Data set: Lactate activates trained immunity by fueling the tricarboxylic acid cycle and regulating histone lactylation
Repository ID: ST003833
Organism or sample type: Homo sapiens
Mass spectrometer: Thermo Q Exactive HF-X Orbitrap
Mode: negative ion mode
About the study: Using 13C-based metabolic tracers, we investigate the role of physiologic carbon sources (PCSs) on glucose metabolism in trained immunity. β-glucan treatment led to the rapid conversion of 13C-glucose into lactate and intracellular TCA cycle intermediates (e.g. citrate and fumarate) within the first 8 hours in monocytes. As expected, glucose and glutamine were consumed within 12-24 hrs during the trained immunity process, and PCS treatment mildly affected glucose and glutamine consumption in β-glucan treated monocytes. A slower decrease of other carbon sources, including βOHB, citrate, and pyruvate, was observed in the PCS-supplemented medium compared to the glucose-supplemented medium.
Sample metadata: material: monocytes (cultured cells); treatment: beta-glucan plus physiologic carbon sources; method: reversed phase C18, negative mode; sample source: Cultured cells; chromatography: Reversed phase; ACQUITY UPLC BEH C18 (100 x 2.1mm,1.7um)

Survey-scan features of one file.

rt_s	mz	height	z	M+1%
52	357.0547	1.5e4	-	-
53	78.9590	1.1e5	-	-
53	126.0310	4.3e4	-	-
53	265.0187	3.2e4	-	-
53	147.0551	2.7e4	-	-
53	128.9331	1.3e5	-	-
53	280.9660	2.6e4	-	-
54	126.9360	1.9e5	-	-
54	82.9461	8.3e4	-	-
54	84.9431	5.8e4	-	-
54	278.9690	4.1e4	-	-
54	130.9301	2.1e4	-	-
54	274.1769	1.5e4	-	-
54	165.0404	1.3e4	-	-
54	371.0053	1.2e4	-	-
54	275.0703	9.9e3	-	-
55	146.9387	1.1e5	-	-
55	208.9848	1.0e4	-	-
55	257.0430	9.9e3	-	-
55	86.9402	9.9e3	-	-
55	115.0037	4.8e4	-	-
55	117.0194	2.5e4	-	-
56	117.0558	1.2e5	-	-
58	181.9952	5.5e4	-	-
58	83.0502	1.6e4	-	-
59	184.0727	2.4e5	1	6
59	140.0830	8.8e4	1	6
59	194.0492	8.2e4	-	-
59	196.0285	6.8e4	-	-
59	228.0988	3.6e4	-	-
59	382.1001	3.6e4	1	17
59	160.0615	2.2e4	-	-
59	151.0387	2.1e4	-	-
59	236.0035	1.4e4	-	-
59	210.0077	1.9e5	1	7
59	99.0452	4.4e4	-	-
59	362.0410	3.3e4	-	-
59	201.1356	2.7e4	-	-
59	177.0405	1.8e4	-	-
59	150.0398	1.6e4	-	-
59	231.9314	1.5e4	-	-
59	135.0200	1.3e4	-	-
59	139.0037	1.2e4	-	-
60	370.1365	1.1e5	1	19
60	151.0101	2.4e4	-	-
60	135.0177	1.1e4	-	-
60	112.9857	1.5e5	-	-
60	346.0555	8.0e4	1	13
60	194.0128	6.9e4	1	8
60	82.9541	3.5e4	-	-
60	203.0496	3.1e4	-	-
60	368.0767	1.8e4	-	-
60	346.0462	1.2e4	-	-
61	190.0180	4.3e4	-	-
61	272.1135	3.4e4	-	-
61	248.1137	2.9e4	-	-
61	253.1303	1.7e4	-	-
61	267.0643	1.4e4	-	-
61	124.0102	1.1e4	-	-
61	177.0227	9.6e3	-	-
62	117.0558	2.0e5	-	-
62	288.0834	7.9e4	1	12
62	223.0752	2.0e4	-	-
62	267.0815	1.8e4	-	-
62	267.0982	1.6e4	-	-
62	127.0037	1.5e4	-	-
62	145.9418	1.1e4	-	-
62	202.0720	1.0e4	-	-
62	84.9512	1.9e4	-	-
62	188.0564	1.4e4	-	-
62	190.0721	1.2e4	-	-
62	152.0350	9.9e3	-	-
63	283.0680	4.8e4	-	-
63	232.0824	2.8e4	-	-
63	150.5152	2.6e4	-	-
63	151.5397	2.6e4	-	-
63	356.0668	1.8e4	-	-
63	163.0400	1.7e4	-	-
63	204.0511	1.2e4	-	-
63	154.0337	1.1e4	-	-
63	95.0251	1.1e4	-	-
63	204.0335	5.5e4	-	-
63	154.9986	4.3e4	-	-
63	213.1244	2.8e4	-	-
63	226.0831	1.8e4	-	-
63	232.0282	1.4e4	-	-
63	291.0763	1.0e4	-	-
64	136.0283	2.1e5	1	5
64	325.0412	8.9e4	-	-
64	328.0341	4.4e4	-	-
64	276.0404	4.0e4	-	-
64	216.0875	2.9e4	-	-
64	236.0231	2.6e4	-	-
64	309.0463	2.6e4	-	-
64	276.0907	2.3e4	-	-
64	222.0440	2.2e4	-	-
64	198.0771	1.8e4	-	-
64	266.0335	1.8e4	-	-
64	244.1299	1.7e4	-	-
64	267.0799	1.4e4	-	-
